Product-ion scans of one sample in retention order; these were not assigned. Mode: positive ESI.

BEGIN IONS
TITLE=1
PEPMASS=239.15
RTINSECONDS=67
72.0175 10
97.8628 12
125.9798 39
126.9560 4
132.8779 4
140.0236 60
141.0802 4
148.9936 5
153.9476 12
164.9800 4
165.9860 6
166.9711 5
168.8631 9
171.0360 5
175.0853 5
176.0731 3
176.9758 20
177.9921 6
178.9437 8
179.9354 18
181.9943 100
192.9507 6
193.9116 5
195.0155 52
207.0639 6
211.0374 5
221.0017 49
221.9619 15
END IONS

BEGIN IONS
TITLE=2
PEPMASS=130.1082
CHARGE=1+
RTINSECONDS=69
59.9149 100
84.8976 22
87.9669 7
112.9307 17
END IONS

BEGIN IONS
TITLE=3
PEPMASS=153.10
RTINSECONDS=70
70.0712 8
94.9963 4
95.9676 4
108.9440 19
109.9317 11
110.9446 5
124.0489 8
124.9147 16
135.0251 100
136.0302 21
END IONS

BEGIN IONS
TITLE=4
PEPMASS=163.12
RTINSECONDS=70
83.9080 10
105.8928 50
119.9010 11
129.9224 19
131.9015 100
END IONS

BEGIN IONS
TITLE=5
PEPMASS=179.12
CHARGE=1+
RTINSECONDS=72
83.9537 3
102.0075 7
102.9598 17
120.0587 9
120.8796 8
121.8897 39
124.0652 4
129.8928 10
131.9275 100
133.1153 3
134.0498 5
134.9892 9
136.0759 15
136.9122 5
146.9216 5
147.9319 68
150.9935 6
161.0048 38
161.9108 32
163.9562 5
END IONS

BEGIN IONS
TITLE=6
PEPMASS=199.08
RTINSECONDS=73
82.9130 6
85.0215 4
108.9099 87
120.9019 9
124.9560 3
125.9912 4
134.9731 8
138.8844 15
139.9886 16
140.9688 35
150.9648 8
153.9987 10
155.0130 6
163.0244 11
166.9409 4
169.0187 4
170.9247 30
180.9507 100
181.8747 7
END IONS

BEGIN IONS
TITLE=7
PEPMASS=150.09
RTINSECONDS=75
57.9533 9
69.9294 7
80.0909 4
80.9415 12
85.9976 97
87.9538 3
102.9017 6
105.8961 5
106.9066 16
108.9490 11
119.9797 7
121.0284 4
121.8644 40
122.9489 15
131.8937 39
132.9133 100
134.9556 43
140.0339 13
END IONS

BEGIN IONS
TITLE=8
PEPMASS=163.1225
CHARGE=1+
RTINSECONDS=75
83.0120 3
84.9856 3
97.0784 7
100.9915 12
104.9145 3
105.9252 37
106.9762 3
107.9254 12
108.9207 3
120.0062 11
120.9063 4
121.9656 17
123.0112 37
123.9818 19
134.0511 8
135.0948 18
136.8753 25
146.9490 83
147.9349 100
END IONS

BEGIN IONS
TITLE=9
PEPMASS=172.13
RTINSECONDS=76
57.9174 33
58.9114 18
71.9063 36
88.0069 3
88.8841 8
90.0466 7
95.9280 10
96.9851 15
97.8532 19
110.9008 4
111.9564 50
112.9093 10
113.8971 26
114.9803 8
115.9375 23
123.0520 7
125.9984 6
126.9501 6
127.9660 19
129.9634 6
136.0341 6
137.0782 5
140.0327 9
143.9290 5
153.9454 100
154.9151 53
END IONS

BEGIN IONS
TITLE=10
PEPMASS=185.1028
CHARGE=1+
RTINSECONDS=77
98.9078 100
104.8989 6
111.9230 7
120.9216 29
123.0308 8
139.9445 5
148.9790 5
153.0247 3
166.9933 34
167.9687 16
END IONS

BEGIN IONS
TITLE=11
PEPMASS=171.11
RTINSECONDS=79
71.9071 11
88.8808 61
95.9195 44
97.0394 3
108.9872 3
111.9228 10
112.9455 24
113.8984 25
125.9225 5
136.0050 6
138.8948 19
143.0520 4
152.9721 93
153.9561 100
155.9491 4
END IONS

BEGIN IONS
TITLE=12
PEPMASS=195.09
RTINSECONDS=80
89.0166 7
107.9269 4
109.0304 6
109.8947 6
122.9903 5
123.9758 6
132.9114 8
134.0212 4
134.9974 15
135.9206 18
136.9191 23
137.9188 60
148.0432 7
148.9183 17
149.9599 13
150.9576 10
151.9774 9
152.9402 3
162.9844 3
164.0241 6
164.9178 6
166.0169 5
166.9946 7
176.9430 100
177.9477 26
180.0948 4
END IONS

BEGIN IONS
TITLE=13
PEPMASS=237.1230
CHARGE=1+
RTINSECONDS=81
71.9398 8
108.8893 4
112.9219 4
121.9616 5
123.9109 5
126.0174 4
135.0073 4
135.9899 3
137.0156 3
138.9726 3
144.0369 6
149.0711 4
150.8680 4
153.0714 7
153.9973 3
165.0427 3
166.0006 6
166.9097 11
170.9868 5
175.0593 10
177.0330 6
178.9596 11
179.9831 5
181.9494 100
192.9723 8
193.9641 11
194.9903 38
196.1897 5
203.0251 8
206.9042 12
207.9714 4
209.1270 4
210.1275 3
211.0604 34
220.9906 82
222.0090 21
END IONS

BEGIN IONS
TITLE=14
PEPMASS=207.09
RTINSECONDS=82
71.9686 9
88.9802 7
96.0398 7
101.0115 3
101.9947 3
109.9787 3
112.0027 4
119.9565 3
122.0514 8
131.8778 6
132.9019 12
133.9221 3
135.9942 7
137.0619 4
143.0200 6
144.9275 10
145.9476 5
147.0000 4
148.0244 11
149.1257 4
150.8640 22
160.9971 7
161.9206 10
163.0968 16
163.9381 6
164.9601 17
174.9910 8
175.8642 5
178.9198 12
188.9565 100
189.9679 36
192.0219 3
END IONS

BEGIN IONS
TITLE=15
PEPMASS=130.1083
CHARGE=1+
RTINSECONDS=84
59.9108 45
70.0426 3
74.0896 18
85.9935 6
87.9856 54
97.9736 29
100.9839 10
111.9522 58
112.9938 100
END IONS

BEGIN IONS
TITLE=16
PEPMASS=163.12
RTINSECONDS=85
80.0568 5
83.9879 9
93.9050 4
105.9356 53
120.0672 24
129.9892 27
131.0514 8
131.9384 100
133.9997 5
134.8675 25
144.8712 29
145.8972 32
END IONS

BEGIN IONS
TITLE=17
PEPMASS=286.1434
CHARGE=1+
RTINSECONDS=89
144.9702 3
146.9192 6
154.9585 10
164.9861 7
166.0335 5
172.9610 15
178.0085 5
182.9564 24
184.9067 11
191.0828 5
192.9832 12
198.9631 4
200.9955 100
208.9649 8
210.9626 31
219.0087 6
220.9645 7
225.0875 3
226.9842 5
228.9267 39
237.0220 9
239.0900 7
254.0932 3
267.9843 49
269.0439 6
END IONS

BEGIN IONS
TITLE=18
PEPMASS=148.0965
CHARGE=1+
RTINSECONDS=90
58.0238 31
67.0029 11
86.0311 53
106.8792 6
108.0018 49
118.9167 3
120.0138 12
121.9667 42
122.9438 12
125.9082 9
127.0000 4
131.9395 100
132.9058 53
140.0582 100
141.0081 17
END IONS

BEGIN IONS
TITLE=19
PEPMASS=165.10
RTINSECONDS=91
80.9490 5
93.9207 4
94.9903 6
96.9253 4
101.0019 17
105.9484 27
106.9224 3
107.9086 12
108.9152 5
118.9982 12
120.0363 6
121.0003 4
122.0158 13
123.0488 100
123.9648 25
132.8274 4
134.0318 10
135.0300 9
136.9134 25
146.9137 68
148.0014 29
END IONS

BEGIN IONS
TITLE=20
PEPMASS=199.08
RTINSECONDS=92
71.8913 4
125.9682 4
128.0521 3
139.9928 21
140.9820 14
141.8996 8
166.9660 6
170.9236 100
180.9679 31
181.9400 10
END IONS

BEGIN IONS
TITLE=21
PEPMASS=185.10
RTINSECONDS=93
98.8545 100
114.1393 3
120.9275 28
123.0693 5
123.9649 3
124.9352 17
125.9466 41
126.9444 3
127.9894 5
136.9512 3
138.9651 7
139.9790 13
143.0187 6
149.0186 17
152.8553 30
156.9268 6
166.9473 82
167.9969 28
END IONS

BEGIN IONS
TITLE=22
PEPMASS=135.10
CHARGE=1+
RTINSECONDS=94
90.0833 6
93.0000 4
117.0131 100
118.0810 14
119.9782 11
END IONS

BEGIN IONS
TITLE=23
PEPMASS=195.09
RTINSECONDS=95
85.0265 3
88.9601 4
108.9286 4
109.9647 4
122.0412 4
132.9646 4
135.0109 5
135.9037 9
136.9496 6
137.9258 51
147.9252 7
148.9585 17
149.9599 7
150.9264 19
151.8792 7
153.0522 6
163.0805 5
167.0517 7
176.9697 100
177.9508 30
END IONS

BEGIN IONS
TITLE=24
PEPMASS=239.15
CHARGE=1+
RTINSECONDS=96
71.9147 11
123.0415 3
138.9047 6
152.9937 10
160.9378 10
166.0557 3
166.9826 6
174.9640 12
176.9893 5
178.9742 9
180.0878 3
181.0506 3
182.0298 85
190.9420 4
192.9495 8
193.8972 7
195.0379 38
196.0491 4
197.0768 3
202.9912 19
207.0341 9
208.9229 5
211.1452 10
220.9860 100
221.9741 24
END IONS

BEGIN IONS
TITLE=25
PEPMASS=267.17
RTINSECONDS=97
99.9223 28
114.9726 6
138.9711 3
148.9757 7
150.0283 8
150.9667 4
151.9194 5
156.8863 4
163.9564 3
164.9884 5
167.0017 8
167.9191 8
168.9941 100
176.9975 10
180.9062 3
181.9610 3
191.0261 3
202.8369 4
205.0090 8
207.1081 8
207.9913 3
208.9714 3
210.9667 5
220.9136 10
221.9720 8
223.0643 17
223.9942 6
230.9700 9
234.9736 39
237.0583 5
239.1076 6
248.9875 86
249.9385 20
END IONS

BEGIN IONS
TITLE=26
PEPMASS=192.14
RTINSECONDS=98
97.9270 4
115.9412 9
131.9429 22
132.9461 26
155.9796 14
174.0134 100
END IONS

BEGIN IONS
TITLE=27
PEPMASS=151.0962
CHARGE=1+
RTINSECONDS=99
94.9775 6
110.9130 7
124.9542 15
134.9658 57
135.8721 100
END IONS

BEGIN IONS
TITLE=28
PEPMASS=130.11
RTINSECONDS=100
57.9901 6
59.9558 100
69.8780 8
70.8993 8
71.9347 27
73.9250 20
84.0460 5
84.8922 18
85.8848 4
87.9872 27
97.9936 20
111.9400 37
113.0358 87
END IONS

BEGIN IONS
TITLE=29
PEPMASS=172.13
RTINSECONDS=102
57.9496 3
85.9535 4
88.9000 11
89.9731 7
96.0185 4
96.9202 17
97.8969 6
107.8784 6
112.0557 6
112.9160 11
113.9740 9
125.8666 18
126.9922 5
127.9006 17
130.0811 4
135.9917 9
139.8819 12
140.9530 5
144.0395 6
153.9316 100
154.9226 27
157.0439 4
END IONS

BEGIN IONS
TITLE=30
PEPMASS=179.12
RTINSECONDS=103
80.8924 3
96.9358 4
109.0472 4
114.9064 8
119.9307 11
121.9213 3
123.0687 3
131.9575 16
132.9639 6
134.0878 3
134.9208 5
135.9228 9
137.0025 12
146.9783 3
148.0443 4
149.1037 3
149.9974 6
151.0521 10
160.8836 100
161.9414 47
164.1039 3
END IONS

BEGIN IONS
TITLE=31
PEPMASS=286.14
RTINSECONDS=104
146.9941 9
154.9832 10
160.0257 5
162.0168 4
164.9302 10
168.9083 4
172.9369 18
181.0190 6
182.9856 25
184.9013 11
187.0074 5
190.8770 5
192.9977 11
193.9258 4
200.9460 100
208.9323 12
210.9325 39
219.0169 10
220.8786 5
222.0600 4
224.0294 7
225.0211 8
225.9122 7
227.0466 12
228.9147 47
236.9823 9
238.0074 5
238.9677 13
241.0690 5
241.9277 6
250.0933 8
253.9395 12
254.9590 5
267.9768 94
269.0440 13
271.0149 7
END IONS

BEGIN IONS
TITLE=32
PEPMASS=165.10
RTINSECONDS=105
97.0871 8
101.0328 16
106.0436 4
106.9785 25
108.9840 20
118.9991 9
121.0391 16
121.9642 25
122.9852 55
123.8596 6
132.8762 19
135.9278 9
136.9581 60
146.8753 100
147.9289 61
149.8891 56
END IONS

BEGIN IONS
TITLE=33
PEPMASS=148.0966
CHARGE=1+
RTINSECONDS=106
58.0025 73
79.0000 4
81.8690 6
85.9628 7
88.0884 16
90.9937 47
95.0000 3
96.0370 46
106.9712 6
107.9709 13
109.1255 4
112.9570 12
119.8838 5
121.9731 17
131.9339 74
132.9048 100
140.0833 68
END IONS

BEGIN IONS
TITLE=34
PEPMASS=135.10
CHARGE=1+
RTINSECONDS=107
79.9604 5
98.9640 9
117.0356 100
118.0367 26
END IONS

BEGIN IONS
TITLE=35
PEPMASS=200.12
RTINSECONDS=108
69.9952 4
79.8800 28
96.9969 4
120.8926 85
125.9616 8
127.8272 4
129.8594 19
131.9127 5
136.9829 4
140.0766 5
140.9764 5
142.0521 10
153.9442 13
154.8905 6
156.8662 5
157.9672 4
159.0821 14
164.0441 4
167.9229 23
170.9062 8
172.0770 28
173.0246 4
181.9451 100
182.8605 25
END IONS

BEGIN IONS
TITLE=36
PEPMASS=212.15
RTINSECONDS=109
84.9445 3
125.9689 5
126.9913 8
141.0334 5
151.9633 8
152.8650 5
166.0274 7
169.0164 3
169.9315 18
175.9056 9
180.0512 3
184.0198 5
193.9659 100
194.9701 13
END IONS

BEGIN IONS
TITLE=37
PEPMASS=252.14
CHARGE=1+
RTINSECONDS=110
118.0067 3
135.8956 17
152.0677 5
161.9830 3
162.9231 7
164.8987 3
166.0273 7
168.0341 3
177.9790 5
179.9555 3
181.9659 5
187.9826 5
189.9601 6
190.9250 6
191.9646 11
192.9804 18
194.1109 7
206.0918 10
206.9596 6
208.0513 6
208.9987 6
215.9619 8
216.8889 5
219.9279 8
224.0945 11
234.0349 100
234.9249 21
END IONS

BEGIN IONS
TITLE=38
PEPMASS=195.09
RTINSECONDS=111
88.9789 17
96.0335 3
105.0236 4
108.9712 5
109.9278 3
123.9892 11
124.9508 12
132.9946 24
134.9935 7
136.0160 9
136.9952 7
137.8969 70
138.8642 4
148.9509 23
150.0379 18
150.9476 13
151.9770 11
152.9798 10
163.0263 7
167.0515 9
176.9719 100
177.9883 21
180.0127 3
END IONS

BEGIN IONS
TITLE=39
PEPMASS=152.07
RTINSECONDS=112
69.9869 6
81.0075 4
108.0786 4
108.9960 3
110.0117 22
111.0017 21
124.0541 26
134.0174 52
134.8879 100
END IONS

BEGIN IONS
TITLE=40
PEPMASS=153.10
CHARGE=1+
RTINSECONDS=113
76.0027 4
83.9666 18
96.9876 6
110.9169 15
120.8930 9
124.9093 47
135.0359 100
135.8384 57
137.9979 5
END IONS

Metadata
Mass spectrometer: LTQ Orbitrap XL
Preparation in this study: LC-HRMS/MS on LTQ Orbitrap XL, positive electrospray ionization mode.
Study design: Non-target screening of polar organic contaminants in Swiss wastewater effluent using high resolution MS/MS.
This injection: material: wastewater effluent; method: positive mode, LTQ Orbitrap XL
Data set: Characterising Swiss Wastewater with HR-MS/MS 2014
Repository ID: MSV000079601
